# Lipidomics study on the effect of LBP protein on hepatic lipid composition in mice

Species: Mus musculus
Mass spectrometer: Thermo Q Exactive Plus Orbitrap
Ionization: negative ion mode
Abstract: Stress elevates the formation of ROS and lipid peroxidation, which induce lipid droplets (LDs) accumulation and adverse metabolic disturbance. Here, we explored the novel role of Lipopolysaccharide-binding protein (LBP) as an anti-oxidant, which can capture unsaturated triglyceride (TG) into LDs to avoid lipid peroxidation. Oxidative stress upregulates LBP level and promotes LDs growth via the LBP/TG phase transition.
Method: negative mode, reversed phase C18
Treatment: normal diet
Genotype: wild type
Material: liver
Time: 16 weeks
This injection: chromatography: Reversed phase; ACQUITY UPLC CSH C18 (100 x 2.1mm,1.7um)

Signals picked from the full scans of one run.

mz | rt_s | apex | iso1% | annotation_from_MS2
219.8435 | 51 | 9.9e5 | - |
221.8405 | 53 | 6.5e5 | - |
252.7757 | 53 | 4.2e5 | - |
539.1346 | 54 | 2.1e7 | 22 |
628.1727 | 54 | 1.2e7 | 22 |
719.1976 | 54 | 5.3e6 | - |
201.8000 | 54 | 2.7e6 | - |
435.0409 | 54 | 2.2e6 | - |
597.0935 | 54 | 2.0e6 | - |
300.0370 | 54 | 2.0e6 | - |
721.1951 | 54 | 1.8e6 | - |
508.1304 | 54 | 1.6e6 | - |
206.9707 | 54 | 1.5e6 | - |
437.0381 | 54 | 1.3e6 | - |
701.1868 | 54 | 1.3e6 | - |
377.0828 | 55 | 2.6e8 | 13 |
466.1202 | 55 | 7.6e7 | 17 |
228.0493 | 55 | 6.5e6 | - |
321.0413 | 55 | 6.2e6 | - |
245.0412 | 55 | 5.0e6 | - |
337.0750 | 55 | 2.8e6 | - |
212.0003 | 55 | 2.6e6 | - |
245.0106 | 55 | 2.5e6 | - |
376.0991 | 55 | 2.0e6 | - |
254.9796 | 55 | 1.7e6 | - |
856.3949 | 55 | 1.4e6 | - |
540.0522 | 55 | 1.4e6 | - |
524.0786 | 55 | 1.3e6 | - |
286.0581 | 55 | 1.2e6 | - |
217.0810 | 55 | 1.1e6 | - |
230.9949 | 55 | 9.7e5 | - |
330.0442 | 55 | 9.5e5 | - |
441.0883 | 55 | 8.9e5 | - |
296.6148 | 55 | 6.8e5 | - |
465.1000 | 55 | 6.3e5 | - |
512.2651 | 56 | 4.3e7 | 28 |
283.0662 | 56 | 1.1e7 | 11 |
549.1635 | 56 | 1.0e7 | 22 |
271.0020 | 56 | 3.1e6 | - |
503.1582 | 56 | 2.7e6 | - |
451.0149 | 56 | 1.7e6 | - |
277.0487 | 56 | 1.4e6 | - |
429.1230 | 56 | 1.4e6 | - |
301.5404 | 56 | 1.3e6 | - |
408.0798 | 56 | 1.1e6 | - |
453.0124 | 56 | 9.6e5 | - |
389.1164 | 56 | 9.0e5 | - |
360.0686 | 56 | 8.1e5 | - |
404.1894 | 56 | 6.6e5 | - |
514.2806 | 57 | 1.4e8 | 30 |
279.0368 | 57 | 1.2e8 | 10 |
267.0715 | 57 | 5.2e7 | 11 |
226.9943 | 57 | 2.8e7 | 8 |
303.0478 | 57 | 5.0e6 | - |
275.0518 | 57 | 2.4e6 | - |
666.3139 | 57 | 2.3e6 | 43 |
496.2702 | 57 | 2.0e6 | 37 |
517.2799 | 57 | 1.9e6 | - |
286.9758 | 57 | 1.8e6 | - |
247.0570 | 57 | 1.5e6 | - |
305.0449 | 57 | 1.4e6 | - |
392.0851 | 57 | 1.1e6 | - |
335.1325 | 57 | 1.1e6 | - |
347.0724 | 57 | 9.7e5 | - |
711.2146 | 57 | 8.7e5 | - |
219.0434 | 57 | 8.5e5 | - |
542.0498 | 57 | 7.5e5 | - |
609.1856 | 57 | 7.4e5 | - |
510.2495 | 57 | 7.2e5 | - |
224.0543 | 57 | 7.1e5 | - |
265.1461 | 57 | 6.2e5 | - |
268.0681 | 57 | 6.1e5 | - |
215.0308 | 58 | 1.5e8 | 6 |
243.0603 | 58 | 3.9e7 | 10 |
256.0573 | 58 | 1.7e7 | 9 |
368.0742 | 58 | 1.2e7 | - |
269.0415 | 58 | 3.2e6 | - |
217.0464 | 58 | 2.6e6 | - |
404.1016 | 58 | 1.7e6 | - |
639.2955 | 58 | 1.5e6 | - |
572.2399 | 58 | 9.9e5 | - |
588.2129 | 58 | 8.6e5 | - |
302.0637 | 58 | 6.9e5 | - |
386.1278 | 58 | 6.7e5 | - |
661.2771 | 58 | 5.9e5 | - |
282.0823 | 58 | 4.4e5 | - |
341.1063 | 59 | 1.1e7 | 16 |
208.9838 | 59 | 5.1e6 | - |
218.1014 | 59 | 4.0e6 | - |
357.0525 | 59 | 1.8e6 | - |
461.0437 | 59 | 1.5e6 | - |
335.0586 | 59 | 1.5e6 | - | C11H12N4NaO7-
214.0466 | 59 | 1.4e6 | - |
445.0697 | 59 | 1.4e6 | - |
493.1387 | 59 | 1.1e6 | - |
409.0936 | 59 | 7.1e5 | - |
289.0518 | 59 | 5.8e5 | - |
387.1117 | 60 | 2.0e7 | 15 |
367.1023 | 60 | 1.9e7 | 17 |
498.2861 | 60 | 1.4e7 | 34 |
366.1062 | 60 | 5.3e6 | - |
277.0715 | 60 | 4.9e6 | - |
304.0686 | 60 | 4.4e6 | - |
221.0646 | 60 | 4.2e6 | 17 |
289.0656 | 60 | 3.9e6 | - |
455.0988 | 60 | 3.9e6 | - |
582.2685 | 60 | 3.1e6 | 24 |
598.2424 | 60 | 2.9e6 | 27 |
298.1120 | 60 | 2.7e6 | - |
211.0803 | 60 | 2.4e6 | - |
308.0964 | 60 | 2.2e6 | - |
281.0491 | 60 | 1.7e6 | - |
256.0448 | 60 | 1.6e6 | - |
302.0987 | 60 | 1.6e6 | - |
242.0780 | 60 | 1.2e6 | - |
354.0840 | 60 | 1.0e6 | - |
276.0752 | 60 | 9.4e5 | - |
220.0807 | 60 | 8.8e5 | - |
263.0752 | 60 | 8.3e5 | - |
617.1511 | 60 | 8.2e5 | - |
281.0856 | 60 | 8.2e5 | - |
539.0594 | 60 | 7.5e5 | - |
288.0733 | 60 | 6.3e5 | - |
327.0910 | 60 | 4.9e5 | - |
269.0858 | 61 | 1.2e8 | 10 |
431.1375 | 61 | 1.8e7 | 18 |
333.0916 | 61 | 9.3e6 | 14 |
310.1122 | 61 | 8.1e6 | 11 |
471.0725 | 61 | 3.9e6 | 16 |
263.0388 | 61 | 3.0e6 | - |
225.0597 | 61 | 1.6e6 | - |
271.1010 | 61 | 1.2e6 | - |
219.0127 | 61 | 8.0e5 | - |
299.0959 | 61 | 7.8e5 | - |
633.1249 | 61 | 7.6e5 | - |
351.0325 | 61 | 6.8e5 | - |
666.2297 | 61 | 4.9e5 | - |
236.0191 | 62 | 2.3e6 | - |
251.9930 | 62 | 1.1e6 | - |
283.1010 | 62 | 8.7e5 | - |
515.0982 | 62 | 7.2e5 | - |
230.0628 | 62 | 6.1e5 | - |
277.1206 | 62 | 4.7e5 | - |
207.9669 | 62 | 4.4e5 | - |
239.1270 | 62 | 4.2e5 | - |
301.1115 | 62 | 3.5e5 | - |
257.0735 | 64 | 4.5e5 | - |
582.2462 | 64 | 3.9e5 | - |
201.0361 | 65 | 1.1e7 | 9 |
242.1741 | 65 | 7.7e5 | - |
217.0100 | 68 | 3.0e6 | - |
453.2827 | 69 | 3.2e6 | 29 |
451.2670 | 69 | 1.2e6 | 29 | C25H39O7-
491.2382 | 69 | 5.5e5 | 34 |
405.2618 | 69 | 3.8e5 | - |
371.2048 | 70 | 7.4e5 | 25 |
464.2732 | 70 | 6.7e5 | 25 |
408.8931 | 71 | 4.1e5 | - |
407.2775 | 73 | 1.6e6 | 30 |
385.2206 | 74 | 1.5e6 | 18 |
265.1461 | 74 | 1.2e6 | 14 |
293.1737 | 74 | 7.5e5 | 18 | C17H25O4-
309.1685 | 74 | 4.4e5 | 22 |
221.0104 | 81 | 6.3e5 | - |
666.0561 | 82 | 5.7e5 | 57 |
619.2855 | 84 | 3.8e6 | 35 | LPI 20:4, C29H49O12P [M-H]-
544.2647 | 88 | 9.6e5 | 31 | C26H43NO9P-
218.9804 | 89 | 8.0e5 | - |
562.3118 | 90 | 4.9e5 | 26 | LPC 18:3, C26H48NO7P [M+HCOO]-
325.1821 | 92 | 3.9e5 | 24 |
507.2694 | 92 | 3.7e5 | 32 |
612.3272 | 93 | 5.4e6 | 34 | LPC 22:6, C30H50NO7P [M+HCOO]-
621.2982 | 94 | 4.0e5 | 34 |
672.2883 | 97 | 3.7e5 | 42 |
588.3272 | 98 | 1.1e7 | 31 | LPC 20:4, C28H50NO7P [M+HCOO]-
524.2747 | 98 | 7.4e6 | 32 |
656.3145 | 98 | 5.1e5 | 36 | C30H52NNaO11P-
592.2623 | 98 | 4.7e5 | 34 |
538.3115 | 100 | 3.0e6 | 27 |
564.3271 | 101 | 1.9e7 | 31 | LPC 18:2, C26H50NO7P [M+HCOO]-
648.2884 | 101 | 5.8e5 | 38 |
608.3536 | 101 | 5.4e5 | 32 |
504.3061 | 101 | 4.6e5 | 23 | C25H47NO7P-
584.2365 | 101 | 4.3e5 | 27 |
500.2750 | 102 | 1.4e7 | 28 |
571.2855 | 102 | 1.9e6 | 32 | LPI 16:0, C25H49O12P [M-H]-
632.3147 | 102 | 1.1e6 | 38 | C28H52NNaO11P-
450.2596 | 102 | 1.1e6 | 21 | LPE 16:1, C21H42NO7P [M-H]-
568.2628 | 102 | 1.1e6 | 33 |
362.2346 | 102 | 5.0e5 | 20 |
554.2987 | 102 | 4.2e5 | 24 |
339.1975 | 104 | 4.3e5 | 25 |
509.2850 | 105 | 9.4e5 | 32 |
476.2751 | 106 | 3.6e6 | 24 | C23H44NO7P [M-H]-
597.3015 | 106 | 9.8e5 | 36 | LPI 18:1, C27H51O12P [M-H]-
483.2698 | 106 | 7.0e5 | 30 | LPG 16:0, C22H45O9P [M-H]-
388.2503 | 108 | 4.1e5 | 27 |
590.3434 | 109 | 1.7e6 | 34 | LPC 20:3, C28H52NO7P [M+HCOO]-
215.0306 | 109 | 9.9e5 | - |
224.8016 | 110 | 9.3e5 | - |
318.7350 | 112 | 3.5e5 | - |
316.7368 | 116 | 8.4e5 | - |
502.2914 | 117 | 4.1e5 | 29 |
608.3149 | 124 | 4.6e6 | 29 |
584.3538 | 124 | 1.2e6 | 41 |
676.3017 | 124 | 1.2e6 | 37 |
530.2986 | 124 | 1.1e6 | 25 |
1035.6581 | 124 | 1.1e6 | 50 |
670.2851 | 124 | 1.0e6 | 27 |
624.2880 | 124 | 8.6e5 | 27 |
738.2717 | 124 | 5.3e5 | 29 |
598.2854 | 124 | 4.2e5 | 28 | C25H51ClNNaO9P-
744.2885 | 124 | 4.1e5 | 32 |
592.2895 | 124 | 3.7e5 | 34 |
540.3270 | 125 | 6.3e7 | 28 |
480.3064 | 125 | 2.0e6 | 24 |
692.2753 | 125 | 5.2e5 | 26 |
566.3428 | 129 | 1.2e7 | 30 | LPC 18:1, C26H52NO7P [M+HCOO]-
947.6061 | 129 | 4.3e5 | 42 |
452.2752 | 131 | 1.8e7 | 22 |
634.3301 | 131 | 8.1e5 | 36 | C28H54NNaO11P-
520.2622 | 132 | 1.4e6 | 28 |
588.2500 | 132 | 4.4e5 | - |
599.3169 | 137 | 1.1e7 | 31 |
478.2908 | 137 | 9.0e6 | 25 |
546.2781 | 137 | 9.2e5 | 24 | C24H46NNaO9P-
667.3042 | 139 | 6.8e5 | 32 |
226.7993 | 139 | 6.3e5 | - |
524.2960 | 143 | 5.7e5 | 30 | C24H47NO9P-
554.3431 | 146 | 5.7e5 | 31 |
694.4265 | 158 | 5.0e5 | 39 | C34H65NO11P-
508.3374 | 174 | 5.8e5 | 28 | C25H51NO7P-
558.3298 | 174 | 3.7e5 | 39 |
568.3585 | 175 | 2.3e7 | 31 |
636.3460 | 177 | 2.6e6 | 32 |
704.3328 | 177 | 8.9e5 | 33 |
698.3158 | 177 | 5.3e5 | 33 |
772.3198 | 177 | 4.3e5 | 35 |
766.3029 | 177 | 3.9e5 | 36 |
594.3747 | 181 | 5.6e5 | 31 | LPC 20:1, C28H56NO7P [M+HCOO]-
327.2307 | 182 | 6.4e5 | 23 |
616.2814 | 185 | 7.2e5 | 28 |
480.3064 | 186 | 1.6e7 | 25 |
548.2937 | 186 | 2.0e6 | 28 |
610.2643 | 186 | 4.2e5 | 30 |
265.1461 | 189 | 7.8e5 | 15 |
320.8841 | 193 | 4.8e5 | - |
303.2309 | 200 | 4.0e5 | 19 |
465.3013 | 250 | 3.0e6 | 31 |
533.2885 | 250 | 5.3e5 | 29 |
596.3903 | 257 | 3.7e5 | 29 | LPC 20:0, C28H58NO7P [M+HCOO]-
316.7368 | 269 | 1.7e6 | - |
318.7350 | 269 | 7.6e5 | - |
304.9121 | 276 | 4.7e5 | - |
310.9288 | 285 | 5.1e5 | - |
242.9417 | 292 | 6.8e5 | - |
378.9158 | 292 | 6.8e5 | - |
736.5148 | 317 | 1.0e6 | 52 |
865.4978 | 355 | 2.3e6 | 53 |
605.4028 | 366 | 1.3e6 | 39 |
841.4980 | 371 | 3.9e5 | 54 | C48H75O10P [M-H]-
514.8898 | 376 | 3.6e5 | - |
602.4429 | 380 | 3.6e5 | 29 |
817.4983 | 382 | 1.3e6 | 54 |
452.9198 | 390 | 3.9e5 | - |
764.5457 | 391 | 1.0e6 | 43 |
604.4582 | 391 | 5.1e5 | 40 |
574.4478 | 407 | 4.5e5 | 33 |
446.9029 | 414 | 4.3e5 | - |
574.4480 | 418 | 3.6e5 | 42 |
316.9456 | 425 | 6.5e5 | - |
881.5137 | 425 | 5.9e5 | 55 | PI 38:6, C47H79O13P [M-H]-
855.4982 | 426 | 4.2e5 | 44 | PI 36:5, C45H77O13P [M-H]-
819.5139 | 434 | 1.6e6 | 55 |
848.5401 | 442 | 6.9e5 | 48 | PC 38:7, C46H78NO8P [M+HCOO]-
248.9587 | 449 | 6.6e5 | - |
384.9328 | 449 | 4.5e5 | - |
822.5255 | 449 | 4.3e5 | 48 | PC 36:6, C44H76NO8P [M+HCOO]-
798.5248 | 450 | 3.8e5 | 50 |
795.5144 | 450 | 3.7e5 | 47 | C44H76O10P-
881.5137 | 454 | 2.0e6 | 49 |
824.5404 | 454 | 1.6e6 | 55 | PC 36:5, C44H78NO8P [M+HCOO]-
588.4636 | 454 | 8.1e5 | 37 |
892.5274 | 454 | 4.0e5 | 56 |
898.5555 | 457 | 1.1e6 | 57 | PC 42:10, C50H80NO8P [M+HCOO]-
848.5400 | 458 | 3.3e6 | 53 | PC 38:7, C46H78NO8P [M+HCOO]-
916.5273 | 458 | 8.0e5 | 49 | C48H80NNaO12P-
394.8881 | 458 | 5.9e5 | - |
984.5150 | 458 | 3.9e5 | 45 |
771.5139 | 461 | 8.1e5 | 48 |
806.4935 | 464 | 3.7e6 | 52 | PS 38:6, C44H74NO10P [M-H]-
828.4755 | 464 | 8.3e5 | 49 |
896.4623 | 464 | 5.3e5 | 62 |
745.5462 | 464 | 3.6e5 | 44 | SM 34:2;O2, C39H77N2O6P [M+HCOO]-
798.5251 | 469 | 7.0e5 | 49 | PC 34:4, C42H76NO8P [M+HCOO]-
832.5091 | 469 | 6.3e5 | - |
857.5132 | 472 | 5.9e7 | 51 |
925.5010 | 472 | 6.1e6 | 51 |
993.4880 | 472 | 1.8e6 | 61 |
1061.4753 | 472 | 8.7e5 | 56 |
942.5421 | 472 | 7.5e5 | 49 |
214.3783 | 472 | 6.9e5 | 17 |
987.4719 | 472 | 5.0e5 | 66 |
915.4722 | 472 | 5.0e5 | 48 |
957.4381 | 472 | 4.2e5 | 51 |
1055.4587 | 472 | 4.0e5 | 48 |
1129.4612 | 472 | 4.0e5 | 39 |
1025.4254 | 472 | 3.6e5 | 45 |
874.5551 | 474 | 4.6e6 | 53 |
265.1460 | 474 | 9.0e5 | - |
301.5421 | 474 | 4.2e5 | - |
810.5036 | 475 | 4.1e5 | 68 | C47H74NO8P [M-H]-
760.4878 | 476 | 4.4e6 | 48 |
828.4752 | 476 | 9.2e5 | 44 |
824.5402 | 478 | 7.2e6 | 50 | PC 36:5, C44H78NO8P [M+HCOO]-
892.5268 | 478 | 1.3e6 | 54 | C46H80NNaO12P-
960.5149 | 478 | 5.1e5 | 50 |
883.5290 | 479 | 2.6e7 | 53 |
951.5168 | 479 | 3.0e6 | 49 | C48H81NaO15P-
1019.5041 | 479 | 9.8e5 | 58 |
1087.4904 | 479 | 4.6e5 | 70 |
774.5247 | 480 | 2.4e6 | 53 | PC 32:2, C40H76NO8P [M+HCOO]-
848.5401 | 480 | 5.8e5 | - | PC 38:7, C46H78NO8P [M+HCOO]-
842.5113 | 480 | 4.7e5 | 41 |
782.4933 | 482 | 4.7e6 | 47 | PS 36:4, C42H74NO10P [M-H]-
833.5140 | 483 | 1.1e7 | 49 |
901.5012 | 483 | 1.5e6 | 51 | C44H79NaO15P-
804.4753 | 483 | 8.2e5 | 52 | C42H72NNaO10P-
969.4877 | 483 | 5.6e5 | 56 |
872.4619 | 483 | 5.2e5 | 54 |
1037.4756 | 483 | 3.5e5 | 39 |
836.5408 | 486 | 7.0e5 | 59 |
808.5086 | 487 | 1.1e6 | 46 | PS 38:5, C44H76NO10P [M-H]-
859.5292 | 489 | 5.8e6 | 53 |
868.5267 | 489 | 3.0e6 | 51 | C44H80NNaO12P-
936.5143 | 489 | 1.2e6 | 53 |
927.5181 | 489 | 6.9e5 | 44 |
1004.5014 | 489 | 4.8e5 | 54 |
769.4976 | 489 | 4.3e5 | 50 | PG 36:4, C42H75O10P [M-H]-
790.5102 | 489 | 4.0e5 | 46 |
800.5401 | 490 | 1.7e7 | 49 | PC 34:3, C42H78NO8P [M+HCOO]-
850.5551 | 491 | 1.3e7 | 52 | PC 38:6, C46H80NO8P [M+HCOO]-
918.5423 | 491 | 2.3e6 | 48 |
786.5033 | 491 | 2.2e6 | 54 |
986.5299 | 491 | 8.3e5 | 54 |
733.5453 | 491 | 4.5e5 | 51 |
854.4901 | 491 | 3.9e5 | 50 |
824.5402 | 494 | 5.4e6 | 52 | PC 36:5, C44H78NO8P [M+HCOO]-
892.5268 | 494 | 1.0e6 | 52 | C46H80NNaO12P-
960.5142 | 494 | 3.9e5 | 54 |
736.4880 | 497 | 5.5e6 | 47 |
804.4752 | 497 | 1.1e6 | 52 |
872.4618 | 497 | 5.6e5 | 47 |
235.9242 | 497 | 4.0e5 | - |
760.4878 | 498 | 5.6e5 | 40 | C43H71NO8P-
745.4987 | 500 | 3.5e6 | 44 |
813.4856 | 500 | 6.5e5 | 48 |
859.5292 | 501 | 6.5e6 | 50 |
927.5172 | 501 | 8.6e5 | 54 |
694.4260 | 501 | 4.9e5 | 35 | C34H65NO11P-
995.5045 | 501 | 3.6e5 | 57 |
826.5559 | 504 | 1.7e7 | 51 |
894.5427 | 504 | 3.4e6 | 53 |
962.5299 | 504 | 1.3e6 | 53 |
256.9531 | 504 | 7.6e5 | - |
1030.5172 | 504 | 5.3e5 | 63 |
816.5271 | 504 | 4.2e5 | 52 |
956.5124 | 504 | 3.7e5 | 43 |
812.5420 | 505 | 9.4e5 | 51 |
748.4874 | 505 | 6.2e5 | 46 | PE 37:6, C42H72NO8P [M-H]-
771.5136 | 505 | 4.0e5 | 51 |
885.5457 | 507 | 2.1e6 | 46 |
871.5292 | 508 | 2.9e6 | 52 |
712.4883 | 508 | 2.6e6 | 44 |
780.4753 | 508 | 5.4e5 | 51 |
939.5172 | 508 | 4.2e5 | 53 |
876.5710 | 509 | 7.2e5 | 49 | PC 40:7, C48H82NO8P [M+HCOO]-
762.5036 | 511 | 3.9e6 | 47 |
316.7368 | 511 | 1.1e6 | - |
830.4911 | 511 | 8.4e5 | 52 |
773.5293 | 511 | 7.5e5 | 42 | C42H79O10P [M-H]-
318.7349 | 511 | 4.7e5 | - |
898.4775 | 511 | 4.3e5 | 54 |
838.5557 | 512 | 6.0e5 | 57 | PC 37:5, C45H80NO8P [M+HCOO]-
736.4882 | 514 | 2.2e6 | 45 |
804.4755 | 514 | 5.3e5 | 43 |
868.5270 | 515 | 2.1e6 | 48 |
1004.5015 | 515 | 3.8e5 | 61 |
815.5264 | 515 | 3.6e5 | 62 |
800.5404 | 516 | 9.6e6 | 48 | PC 34:3, C42H78NO8P [M+HCOO]-
936.5152 | 516 | 9.7e5 | 51 |
856.5276 | 516 | 5.4e5 | - |
788.5406 | 518 | 2.8e6 | 46 | C41H78NO8P [M+HCOO]-
1054.5169 | 519 | 5.4e5 | 76 |
986.5301 | 520 | 1.9e6 | 53 |
850.5551 | 522 | 9.7e7 | 54 | PC 38:6, C46H80NO8P [M+HCOO]-
918.5427 | 522 | 7.2e6 | 52 | C48H82NNaO12P-
1656.1112 | 522 | 1.5e6 | 121 |
212.6388 | 522 | 1.2e6 | - |
840.5272 | 522 | 9.8e5 | 53 |
